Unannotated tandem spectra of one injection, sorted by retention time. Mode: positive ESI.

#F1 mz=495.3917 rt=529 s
97.0884 / 0.045
98.9824 / 1.000
99.0826 / 0.045
116.9954 / 0.073
119.0841 / 0.043
132.0947 / 0.057
173.0207 / 0.048
203.1214 / 0.041
206.1234 / 0.047
266.2520 / 0.050
267.1662 / 0.274
283.1748 / 0.050
435.3643 / 0.175
435.4182 / 0.050
436.3515 / 0.048
447.4122 / 0.045
493.3899 / 0.063
493.5407 / 0.066

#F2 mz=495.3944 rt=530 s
98.9828 / 1.000
116.9952 / 0.100
145.0794 / 0.047
203.1262 / 0.049
267.1691 / 0.230
435.3580 / 0.205
453.3285 / 0.043
493.2546 / 0.047
493.5391 / 0.046

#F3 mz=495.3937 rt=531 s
85.0992 / 0.120
95.0862 / 0.051
98.9155 / 0.063
98.9826 / 1.000
116.9924 / 0.143
175.1428 / 0.044
267.1761 / 0.121
283.2738 / 0.044
405.2272 / 0.044
435.3609 / 0.323
436.3613 / 0.107
493.2234 / 0.083
493.5529 / 0.055

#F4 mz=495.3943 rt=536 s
95.0811 / 0.056
98.9821 / 1.000
267.1713 / 0.178
435.3573 / 0.299
436.3675 / 0.074
457.3607 / 0.078

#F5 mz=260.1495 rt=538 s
146.0529 / 0.240
163.1450 / 0.096
175.0605 / 1.000
176.0671 / 0.515
177.0638 / 0.148
186.0593 / 0.131
188.0685 / 0.375
189.0758 / 0.100
206.0668 / 0.074
228.1376 / 0.114
231.0260 / 0.161
252.0596 / 0.100
258.2809 / 0.087

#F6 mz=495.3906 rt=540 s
98.9828 / 1.000
116.9911 / 0.077
187.0341 / 0.047
267.1691 / 0.110
268.1690 / 0.066
435.3640 / 0.129
436.3611 / 0.047
457.3427 / 0.093

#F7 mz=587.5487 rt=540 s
87.0411 / 0.126
124.0042 / 0.071
130.0940 / 0.073
146.1147 / 0.087
157.1061 / 0.087
157.1253 / 0.105
204.1711 / 0.100
229.9524 / 0.071
331.2668 / 0.076
406.2826 / 0.071
475.3497 / 0.087
558.0139 / 0.108
569.5097 / 0.076
583.0825 / 0.076
584.4139 / 0.147
585.4042 / 0.073
585.4588 / 0.213
587.5520 / 1.000

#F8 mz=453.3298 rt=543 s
98.9822 / 1.000
116.0667 / 0.089
127.1441 / 0.076
128.0626 / 0.095
163.1098 / 0.138
187.0312 / 0.362
188.0340 / 0.095
189.1541 / 0.089
205.0438 / 0.072
284.8079 / 0.105
299.3003 / 0.089
409.4232 / 0.079
421.9538 / 0.118
435.3661 / 0.260
450.2977 / 0.072
451.0267 / 0.089
451.8234 / 0.079
453.3308 / 0.526

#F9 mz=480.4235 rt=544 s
87.0417 / 0.068
98.9823 / 1.000
100.9856 / 0.060
203.1301 / 0.082
226.1952 / 0.072
226.2164 / 0.159
227.2092 / 0.116
243.2327 / 0.082
268.1661 / 0.072
281.2550 / 0.065
282.2939 / 0.070
299.3047 / 0.056
304.8073 / 0.070
309.1140 / 0.065
436.3717 / 0.077
437.3741 / 0.085
461.3786 / 0.060
465.3872 / 0.063

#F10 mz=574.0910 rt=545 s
81.0296 / 0.255
87.0423 / 0.151
99.0411 / 0.106
108.0857 / 0.188
115.0721 / 0.231
117.0895 / 1.000
133.0989 / 0.086
146.1143 / 0.098
157.0987 / 0.091
175.1321 / 0.794
186.1263 / 0.140
204.1511 / 0.111
233.1694 / 0.244
244.1639 / 0.330
273.1885 / 0.086
291.2199 / 0.115
571.4099 / 0.182
572.0250 / 0.100

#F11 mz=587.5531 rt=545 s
117.0895 / 1.000
133.1029 / 0.355
149.1327 / 0.388
155.0904 / 0.273
189.1043 / 0.248
189.1398 / 0.281
244.1657 / 0.380
253.1350 / 0.298
257.2139 / 0.248
273.1859 / 0.231
311.3344 / 0.248
342.2063 / 0.306
496.3191 / 0.281
531.2112 / 0.314
546.0067 / 0.264
565.5668 / 0.248
572.4566 / 0.281
585.4076 / 0.289

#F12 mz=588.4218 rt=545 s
87.0409 / 0.729
111.1155 / 0.542
115.0723 / 0.492
117.0878 / 0.576
156.0619 / 0.458
166.0697 / 0.508
215.1436 / 1.000
262.2012 / 0.559
283.2523 / 0.475
331.2604 / 0.492
352.1976 / 0.475
352.2539 / 0.831
431.3772 / 0.627
439.2989 / 0.627
532.2416 / 0.678
558.0122 / 0.644
569.1997 / 0.526
582.7418 / 0.508

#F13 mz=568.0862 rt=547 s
117.0898 / 0.120
175.1286 / 0.072
233.1732 / 0.054
281.2915 / 0.120
282.2776 / 0.933
283.2809 / 0.217
299.3055 / 0.186
300.3128 / 0.049
309.3251 / 0.114
310.3093 / 0.966
311.3121 / 0.255
327.3342 / 0.185
328.3396 / 0.049
565.5671 / 1.000
566.5712 / 0.351

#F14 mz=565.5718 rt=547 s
117.0879 / 0.067
175.1278 / 0.067
281.2963 / 0.168
282.2784 / 0.938
283.2806 / 0.201
299.3037 / 0.233
309.3236 / 0.158
310.3094 / 0.877
311.3144 / 0.198
312.3111 / 0.058
327.3351 / 0.184
328.3413 / 0.040
565.5675 / 1.000

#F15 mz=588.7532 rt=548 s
81.0288 / 1.000
117.0913 / 0.928
118.0902 / 0.607
175.1287 / 0.821
197.0810 / 0.464
252.2703 / 0.500
283.0571 / 0.464
292.2433 / 0.625
311.2939 / 0.607
320.2454 / 0.554
352.2608 / 0.875
356.8397 / 0.589
390.2516 / 0.607
531.2440 / 0.714
549.3940 / 0.536
552.3556 / 0.482
570.8803 / 0.482
586.0338 / 0.625

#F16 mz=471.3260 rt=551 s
98.9822 / 0.087
138.0635 / 0.058
175.0745 / 0.048
184.1295 / 0.068
190.8931 / 0.039
200.1283 / 0.080
267.1902 / 0.056
363.1694 / 0.043
384.3273 / 0.075
433.3622 / 0.051
435.3697 / 0.041
435.9756 / 0.097
451.3629 / 0.048
469.3242 / 0.077
471.3298 / 1.000

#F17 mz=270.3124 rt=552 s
253.1816 / 0.059
254.2565 / 0.093
270.3144 / 1.000

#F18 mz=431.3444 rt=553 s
98.9829 / 1.000
116.9929 / 0.057
165.0877 / 0.100
167.0655 / 0.104
177.0918 / 0.057
429.2812 / 0.102
429.3762 / 0.095

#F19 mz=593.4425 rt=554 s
87.0424 / 0.113
115.0760 / 0.111
117.0883 / 1.000
146.1103 / 0.141
175.1310 / 0.426
186.1212 / 0.259
204.1548 / 0.208
233.1753 / 0.287
234.1794 / 0.215
310.3094 / 0.412
311.2845 / 0.127
311.3111 / 0.192
352.2514 / 0.113
353.2591 / 0.130
590.0875 / 0.120
590.3934 / 0.310
590.7363 / 0.132
591.0836 / 0.127

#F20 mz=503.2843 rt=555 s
103.0372 / 0.153
215.1424 / 0.072
258.2431 / 0.072
317.2003 / 0.056
457.2791 / 0.086
459.3485 / 0.061
485.3935 / 0.061
494.2578 / 0.053
500.3087 / 0.050
500.4905 / 0.050
501.2973 / 0.053
501.3456 / 0.067
503.2827 / 1.000

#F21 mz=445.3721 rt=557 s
90.0533 / 0.174
107.0876 / 0.155
111.1138 / 0.180
123.1151 / 0.174
164.0793 / 0.193
165.0920 / 0.161
172.1175 / 0.186
177.0508 / 0.193
177.0862 / 0.379
207.1225 / 0.155
221.1556 / 0.248
308.2977 / 0.205
385.3470 / 0.155
399.2444 / 0.205
409.3629 / 0.161
417.3686 / 0.205
443.2974 / 0.720
443.3318 / 1.000

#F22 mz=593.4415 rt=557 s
115.0726 / 0.593
117.0885 / 0.979
175.1327 / 1.000
186.1233 / 0.693
203.1263 / 0.162
204.1532 / 0.221
215.1450 / 0.298
233.1753 / 0.448
244.1636 / 0.218
283.2654 / 0.257
291.2165 / 0.280
310.3121 / 0.366
311.3092 / 0.192
320.2402 / 0.245
352.2463 / 0.345
573.4860 / 0.227
573.5090 / 0.203
591.3645 / 0.201

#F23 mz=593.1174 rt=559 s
99.0850 / 0.133
117.0903 / 1.000
137.1056 / 0.241
157.1065 / 0.167
166.1314 / 0.170
175.1280 / 0.384
186.1231 / 0.365
204.1568 / 0.115
215.1389 / 0.167
233.1733 / 0.424
310.3072 / 0.365
334.2419 / 0.207
355.0641 / 0.136
389.2364 / 0.130
573.4704 / 0.142
589.5685 / 0.167
590.3847 / 0.139
590.5554 / 0.118

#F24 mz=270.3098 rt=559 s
85.0969 / 0.659
146.0934 / 1.000
228.2305 / 0.477
230.1338 / 0.386
231.0794 / 0.659
253.1785 / 0.750

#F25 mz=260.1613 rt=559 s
107.0430 / 0.023
147.0671 / 0.034
173.1347 / 0.018
175.0604 / 0.118
176.0592 / 0.041
177.0583 / 0.025
179.8169 / 0.028
188.0553 / 0.014
188.0741 / 0.014
214.1632 / 0.022
238.8752 / 0.012
258.1041 / 0.015
260.1637 / 1.000

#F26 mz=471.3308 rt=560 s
87.0434 / 0.105
124.1141 / 0.065
125.1324 / 0.111
195.1163 / 0.062
204.0734 / 0.105
261.1167 / 0.124
284.8126 / 0.088
329.3109 / 0.075
406.8535 / 0.105
409.1324 / 0.075
425.2920 / 0.098
429.3244 / 0.072
468.3321 / 0.059
468.4165 / 0.062
468.5029 / 0.111
469.2437 / 0.059
469.4056 / 0.105
471.3293 / 1.000

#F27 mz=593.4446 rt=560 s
108.0864 / 0.122
115.0725 / 0.178
117.0882 / 1.000
175.1317 / 0.505
204.1219 / 0.122
215.1434 / 0.162
233.1737 / 0.193
255.1574 / 0.131
273.1805 / 0.128
309.3212 / 0.125
310.3113 / 0.439
311.3023 / 0.150
352.2444 / 0.137
358.7741 / 0.134
563.3759 / 0.153
590.3994 / 0.143
590.5006 / 0.181
591.4305 / 0.143

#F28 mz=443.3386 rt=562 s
134.0179 / 0.068
149.1343 / 0.124
189.1134 / 0.104
263.1716 / 0.072
316.8396 / 0.068
341.1891 / 0.208
348.8595 / 0.132
399.2418 / 0.080
400.2394 / 0.084
417.3679 / 0.076
440.2791 / 0.128
440.5159 / 0.084
441.2685 / 0.112
441.3118 / 0.156
443.3355 / 1.000

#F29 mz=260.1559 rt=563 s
119.0881 / 0.240
130.0622 / 0.180
132.0385 / 0.180
146.0571 / 0.287
159.0838 / 0.193
170.0546 / 0.140
174.0518 / 0.140
175.0596 / 1.000
176.0637 / 0.287
177.0656 / 0.213
188.0680 / 0.167
213.1157 / 0.200
258.2767 / 0.120

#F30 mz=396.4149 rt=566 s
91.0509 / 0.046
95.0840 / 0.052
113.0596 / 0.039
124.0744 / 0.050
142.1175 / 0.046
163.1108 / 0.033
200.2026 / 0.052
227.2052 / 0.063
284.2900 / 0.043
311.2701 / 0.046
394.2070 / 0.043
394.3332 / 0.041
396.4185 / 1.000

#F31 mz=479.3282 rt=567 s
87.0393 / 0.067
89.0564 / 0.076
98.9814 / 1.000
100.9826 / 0.074
116.9909 / 0.067
124.9379 / 0.111
142.8134 / 0.083
176.1293 / 0.065
203.1294 / 0.081
263.1247 / 0.085
267.1759 / 0.210
301.2867 / 0.069
304.7928 / 0.081
401.0107 / 0.069
431.3525 / 0.076
435.3551 / 0.348
436.3613 / 0.101
479.3232 / 0.493

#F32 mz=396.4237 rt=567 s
85.1000 / 0.056
88.0723 / 0.052
119.0220 / 0.073
144.1348 / 0.037
149.0970 / 0.041
195.1178 / 0.039
299.1378 / 0.043
312.3220 / 0.030
353.3609 / 0.045
365.0543 / 0.037
378.1750 / 0.034
394.2962 / 0.036
396.4243 / 1.000

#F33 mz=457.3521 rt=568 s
217.1957 / 0.727
239.0960 / 1.000
244.0429 / 0.545
254.2404 / 0.568
419.0826 / 0.364
423.1866 / 0.455
443.2032 / 0.455
455.3622 / 0.727

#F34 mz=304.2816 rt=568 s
80.0502 / 1.000
85.0944 / 0.309
199.1781 / 0.426
260.1305 / 0.266
284.2976 / 0.277
285.1515 / 0.319
302.3052 / 0.447

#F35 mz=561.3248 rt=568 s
101.9060 / 0.089
124.0840 / 0.580
126.0722 / 0.064
127.0669 / 0.064
195.1361 / 0.064
227.1936 / 0.073
270.1039 / 0.062
282.2785 / 0.282
299.3060 / 0.064
310.3071 / 0.195
327.3360 / 0.138
427.3181 / 0.073
505.2725 / 0.069
515.3137 / 0.151
559.3799 / 0.796
559.4383 / 0.101
559.5208 / 0.124
561.3268 / 1.000

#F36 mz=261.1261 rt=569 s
130.0651 / 0.145
131.0513 / 0.145
146.0599 / 0.245
147.0690 / 0.170
170.0535 / 0.155
175.0608 / 1.000
176.0692 / 0.270
188.0689 / 0.295
189.0707 / 0.105
197.0391 / 0.090
220.1650 / 0.100
261.1298 / 0.840

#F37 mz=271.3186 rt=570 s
95.0869 / 0.533
99.1164 / 0.733
124.0716 / 1.000
158.1505 / 0.556
159.0628 / 0.667
176.0685 / 0.533
188.0644 / 0.600
230.1345 / 0.622
269.0192 / 0.445

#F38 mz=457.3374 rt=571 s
95.0869 / 0.043
121.0177 / 0.056
136.9994 / 0.043
172.1121 / 0.031
185.1305 / 0.035
189.1671 / 0.036
220.0695 / 0.040
235.1148 / 0.028
300.2766 / 0.043
316.0103 / 0.033
374.2013 / 0.051
425.3350 / 0.035
455.3298 / 0.069
455.4270 / 0.046
457.3387 / 1.000

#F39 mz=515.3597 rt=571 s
176.9504 / 0.667
256.2584 / 0.762
270.2784 / 0.857
311.1331 / 0.524
405.1918 / 0.595
413.2511 / 0.452
439.2427 / 0.643
469.3333 / 0.904
470.3378 / 1.000
494.4799 / 0.738
497.2473 / 0.952
497.4261 / 0.571
512.3738 / 0.881
512.5021 / 0.548
513.3409 / 0.762
513.4283 / 0.976
513.5159 / 0.691

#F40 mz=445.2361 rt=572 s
123.1080 / 0.071
139.0601 / 0.067
140.0632 / 0.061
155.0655 / 0.052
177.1251 / 0.054
225.0334 / 0.052
230.2566 / 0.052
233.2197 / 0.054
283.2628 / 0.061
353.2249 / 0.054
399.2244 / 0.117
419.1679 / 0.069
425.0003 / 0.079
428.3626 / 0.056
442.3353 / 0.056
443.2234 / 0.071
443.3227 / 0.341
445.2393 / 1.000

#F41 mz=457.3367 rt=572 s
103.0372 / 0.378
121.0152 / 0.644
257.1810 / 0.667
283.2628 / 0.511
284.8177 / 0.533
286.9800 / 0.422
288.8483 / 0.489
306.0914 / 0.800
315.1840 / 0.689
381.0770 / 0.622
391.3169 / 1.000
394.2629 / 0.578
411.2604 / 0.489
438.3722 / 0.467
443.1988 / 0.400
455.2120 / 0.467
455.2839 / 0.400

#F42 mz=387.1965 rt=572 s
133.0586 / 0.060
133.0847 / 0.039
341.1916 / 0.220
342.1960 / 0.056
349.1756 / 0.063
385.2561 / 0.304
385.3012 / 0.111
385.3436 / 0.051
387.1971 / 1.000

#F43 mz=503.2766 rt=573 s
87.0426 / 0.510
89.0562 / 0.549
122.9346 / 0.627
133.0854 / 0.412
166.0954 / 0.843
243.1222 / 0.470
245.2288 / 0.451
251.1862 / 0.412
345.8155 / 0.392
396.0355 / 0.431
399.2311 / 0.686
426.2679 / 0.392
433.0038 / 0.451
457.2638 / 0.765
489.4018 / 0.745
501.2811 / 0.647
501.3336 / 1.000
501.3869 / 0.588

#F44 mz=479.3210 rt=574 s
80.9733 / 0.041
98.9824 / 1.000
116.9915 / 0.099
133.0997 / 0.046
175.0228 / 0.094
203.1281 / 0.044
256.2621 / 0.061
267.1681 / 0.177
311.1391 / 0.050
333.1072 / 0.053
348.1703 / 0.055
432.3585 / 0.042
434.2119 / 0.059
435.3055 / 0.042
435.3609 / 0.250
441.3629 / 0.041
479.3203 / 0.794

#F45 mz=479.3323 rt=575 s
98.9498 / 0.045
98.9817 / 1.000
124.9356 / 0.096
267.1672 / 0.127
268.1695 / 0.083
397.1284 / 0.042
435.3672 / 0.103
436.3580 / 0.047

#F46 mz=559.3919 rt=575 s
87.0437 / 0.362
98.9822 / 0.254
106.9532 / 0.181
124.0852 / 1.000
125.0867 / 0.203
125.0998 / 0.239
197.1137 / 0.217
238.1555 / 0.203
285.1391 / 0.203
286.1307 / 0.268
348.8511 / 0.196
380.2482 / 0.232
411.2785 / 0.203
515.3101 / 0.225
538.3435 / 0.210
556.3597 / 0.464
556.4235 / 0.261
557.3701 / 0.797

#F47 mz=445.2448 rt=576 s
146.0904 / 0.157
165.0938 / 0.418
195.1156 / 0.191
245.9896 / 0.270
293.2174 / 0.200
377.0411 / 0.200
383.3616 / 0.217
399.2379 / 0.652
400.2484 / 0.244
439.1326 / 0.296
442.4505 / 0.235
443.2465 / 0.357
443.2879 / 0.426
443.3328 / 1.000
443.4248 / 0.183

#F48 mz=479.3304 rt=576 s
98.9564 / 0.074
98.9825 / 1.000
123.0076 / 0.053
124.9350 / 0.122
127.1482 / 0.047
142.9509 / 0.060
188.1207 / 0.058
227.2004 / 0.043
267.1686 / 0.079
311.1465 / 0.071
407.2248 / 0.048
415.2518 / 0.047
435.3596 / 0.233
436.3574 / 0.138
437.3651 / 0.076
476.1630 / 0.048

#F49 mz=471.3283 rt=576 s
81.0689 / 0.071
86.1055 / 0.115
115.0681 / 0.056
133.0804 / 0.059
161.1316 / 0.073
187.0148 / 0.073
311.0585 / 0.059
327.1951 / 0.056
352.1244 / 0.068
369.2397 / 0.083
389.1313 / 0.098
407.1066 / 0.054
413.1876 / 0.059
427.2705 / 0.056
450.4637 / 0.054
468.5619 / 0.088
469.3360 / 0.125
471.3286 / 1.000

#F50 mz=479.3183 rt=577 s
87.0459 / 0.075
98.9822 / 0.651
116.9930 / 0.073
124.9375 / 0.100
228.2443 / 0.061
241.0994 / 0.045
267.1720 / 0.202
271.1580 / 0.043
283.1864 / 0.110
311.1344 / 0.051
314.9079 / 0.039
351.8422 / 0.135
421.2060 / 0.047
435.3583 / 0.080
465.3825 / 0.069
475.6688 / 0.045
477.4260 / 0.053
479.3236 / 1.000

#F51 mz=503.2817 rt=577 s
103.0355 / 0.068
133.0853 / 0.033
155.0138 / 0.044
240.9712 / 0.052
279.3427 / 0.051
316.1865 / 0.040
317.1087 / 0.035
399.1837 / 0.044
437.2480 / 0.044
441.2266 / 0.037
457.2780 / 0.033
459.3440 / 0.064
467.4012 / 0.038
472.3774 / 0.035
501.3248 / 0.035
503.2797 / 1.000

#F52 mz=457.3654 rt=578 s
90.9773 / 0.452
137.0066 / 0.371
153.0054 / 0.339
232.1310 / 0.403
277.1521 / 0.290
283.2777 / 0.435
286.3089 / 0.387
289.1485 / 0.403
343.0448 / 0.274
385.2003 / 0.306
419.0743 / 0.387
455.3318 / 1.000

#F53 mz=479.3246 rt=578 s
98.9828 / 0.926
121.0598 / 0.050
124.9359 / 0.099
226.2061 / 0.037
227.1985 / 0.042
228.2276 / 0.037
267.1715 / 0.180
285.1665 / 0.037
297.0703 / 0.048
311.1385 / 0.046
435.3644 / 0.039
436.1245 / 0.040
479.3225 / 1.000

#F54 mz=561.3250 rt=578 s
124.0847 / 0.297
125.0872 / 0.080
181.1149 / 0.068
183.0611 / 0.060
226.0938 / 0.060
282.2789 / 0.227
283.1499 / 0.080
299.3038 / 0.099
310.3083 / 0.097
353.0908 / 0.101
415.3024 / 0.072
457.2793 / 0.130
459.2111 / 0.068
474.2226 / 0.070
515.3214 / 0.181
559.3832 / 1.000
559.5244 / 0.130
561.3221 / 0.783

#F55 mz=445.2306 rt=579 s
165.0544 / 0.238
205.1048 / 0.231
239.0735 / 0.161
270.1245 / 0.126
280.9282 / 0.126
369.2218 / 0.231
399.1642 / 0.119
399.2433 / 0.524
442.1985 / 0.203
443.2576 / 0.315
443.2967 / 0.476
443.3398 / 1.000

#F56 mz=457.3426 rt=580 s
104.0632 / 0.094
143.0308 / 0.121
162.0364 / 0.091
165.0900 / 0.121
188.0401 / 0.077
265.0240 / 0.077
335.3165 / 0.064
342.7851 / 0.060
405.3302 / 0.064
411.2769 / 0.074
455.2462 / 0.060
455.3305 / 0.077
457.3462 / 1.000

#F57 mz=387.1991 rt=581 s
120.0789 / 0.102
135.1100 / 0.114
221.2032 / 0.079
250.2535 / 0.070
258.2249 / 0.060
313.2178 / 0.067
341.1549 / 0.079
341.1982 / 0.263
385.2516 / 0.384
385.2862 / 0.241
385.4285 / 0.060
387.1987 / 1.000

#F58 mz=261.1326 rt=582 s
123.0893 / 0.206
157.0951 / 0.198
160.0696 / 0.159
171.0599 / 0.294
175.0596 / 1.000
176.0652 / 0.555
200.1108 / 0.143
217.0398 / 0.183
219.1247 / 0.191

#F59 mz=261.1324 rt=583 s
139.1041 / 0.174
143.0889 / 0.188
146.0535 / 0.278
147.0667 / 0.389
175.0594 / 1.000
176.0758 / 0.368
188.0682 / 0.382
188.1785 / 0.118
189.0686 / 0.125
210.8824 / 0.222
220.8684 / 0.174
231.0837 / 0.146

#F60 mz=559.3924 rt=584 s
87.0410 / 0.113
124.0839 / 0.469
135.0387 / 0.084
223.0676 / 0.065
255.1569 / 0.067
261.1662 / 0.124
266.2932 / 0.067
330.9935 / 0.089
457.2739 / 0.076
473.2445 / 0.078
473.3782 / 0.070
515.3226 / 0.159
538.9876 / 0.070
551.3152 / 0.086
556.3647 / 0.119
556.5295 / 0.092
557.3804 / 0.067
559.3884 / 1.000

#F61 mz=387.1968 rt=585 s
133.0793 / 0.083
251.1161 / 0.112
283.1581 / 0.053
341.1880 / 0.274
342.1958 / 0.068
385.2552 / 0.395
387.1957 / 1.000

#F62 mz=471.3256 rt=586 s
118.0817 / 0.041
163.0755 / 0.077
233.1749 / 0.049
251.0488 / 0.056
400.3079 / 0.043
425.2490 / 0.049
468.3503 / 0.070
468.5428 / 0.034
469.2294 / 0.045
469.2502 / 0.049
469.2963 / 0.081
469.3230 / 0.062
471.3297 / 1.000

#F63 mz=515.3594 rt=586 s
89.0598 / 0.057
98.9796 / 0.076
128.9951 / 0.096
152.0253 / 0.099
205.1026 / 0.065
208.9118 / 0.102
256.2104 / 0.057
257.2627 / 0.079
275.1904 / 0.113
283.2549 / 0.094
337.9860 / 0.091
457.3629 / 0.079
468.3690 / 0.091
474.3259 / 0.068
497.3561 / 0.051
512.4847 / 0.079
513.3224 / 0.076
515.3568 / 1.000

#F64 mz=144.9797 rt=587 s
121.9645 / 1.000
123.9497 / 0.053
131.9585 / 0.546
144.9807 / 0.393

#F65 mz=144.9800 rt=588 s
121.9645 / 1.000
131.9598 / 0.334
144.9789 / 0.527

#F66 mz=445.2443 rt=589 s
127.1455 / 0.061
153.9835 / 0.061
187.0359 / 0.054
277.2450 / 0.038
287.0948 / 0.079
312.2503 / 0.043
341.0293 / 0.052
342.1967 / 0.076
345.1628 / 0.043
385.1368 / 0.054
399.3195 / 0.074
400.2376 / 0.045
408.0802 / 0.047
417.3719 / 0.047
443.3214 / 0.173
443.4374 / 0.038
445.2382 / 1.000

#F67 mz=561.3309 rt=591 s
101.0654 / 0.040
126.0657 / 0.045
235.1731 / 0.064
282.2766 / 0.043
481.4601 / 0.059
510.3979 / 0.042
515.3261 / 0.102
558.3861 / 0.045
559.3810 / 1.000
559.5184 / 0.202
561.3282 / 0.688

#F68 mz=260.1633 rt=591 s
90.9754 / 0.064
124.0851 / 0.026
145.0630 / 0.026
146.0562 / 0.039
147.0657 / 0.023
170.0640 / 0.025
175.0607 / 0.106
188.0669 / 0.021
193.0522 / 0.024
232.0297 / 0.016
258.2835 / 0.027
260.1619 / 1.000

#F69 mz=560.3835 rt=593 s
124.0845 / 0.708
125.0810 / 0.492
168.0706 / 0.323
173.0719 / 0.508
176.1518 / 0.446
205.1394 / 0.508
245.7953 / 0.323
415.2247 / 0.308
435.7018 / 0.508
457.2334 / 0.261
476.9998 / 0.323
515.3198 / 1.000
537.8613 / 0.308
557.4109 / 0.462
558.0275 / 0.477
558.3472 / 0.569
558.5048 / 0.308
560.3853 / 0.446

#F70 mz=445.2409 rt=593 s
89.0550 / 0.060
259.1648 / 0.044
263.2039 / 0.069
327.1988 / 0.049
341.1901 / 0.078
346.1093 / 0.047
353.2250 / 0.040
399.2354 / 0.202
425.3149 / 0.051
425.3486 / 0.053
443.2772 / 0.062
443.3184 / 0.131
443.3486 / 0.120
445.2378 / 1.000

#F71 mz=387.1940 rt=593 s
133.0849 / 0.619
136.1176 / 0.381
339.3331 / 0.500
339.8692 / 0.595
341.1956 / 1.000
385.1739 / 0.666
385.2231 / 0.572
385.2654 / 0.810

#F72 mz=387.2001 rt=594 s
135.1154 / 0.300
339.3583 / 0.312
341.1876 / 0.363
342.1877 / 0.237
385.1429 / 0.312
385.2534 / 1.000
385.2847 / 0.950

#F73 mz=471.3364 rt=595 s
103.0769 / 0.639
132.1470 / 0.873
330.1682 / 0.596
397.2829 / 0.468
424.3315 / 1.000
425.9959 / 0.532
433.9929 / 0.383
469.0673 / 0.447
469.3151 / 0.468

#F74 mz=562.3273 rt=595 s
98.9809 / 0.072
124.0840 / 0.153
282.2764 / 0.104
290.0045 / 0.142
310.3107 / 0.196
383.2816 / 0.078
479.3275 / 0.087
513.3138 / 0.093
515.3165 / 0.202
516.2870 / 0.081
517.3254 / 0.075
529.3498 / 0.093
531.1042 / 0.081
559.3784 / 1.000
559.5175 / 0.266
560.3290 / 0.095
560.3826 / 0.370
562.3312 / 0.350

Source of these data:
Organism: Homo sapiens
MS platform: maXis
Study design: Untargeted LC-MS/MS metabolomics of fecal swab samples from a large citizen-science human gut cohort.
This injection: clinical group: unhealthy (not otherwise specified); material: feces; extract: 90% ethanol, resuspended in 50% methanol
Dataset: AmericanGut3K dataset
Repository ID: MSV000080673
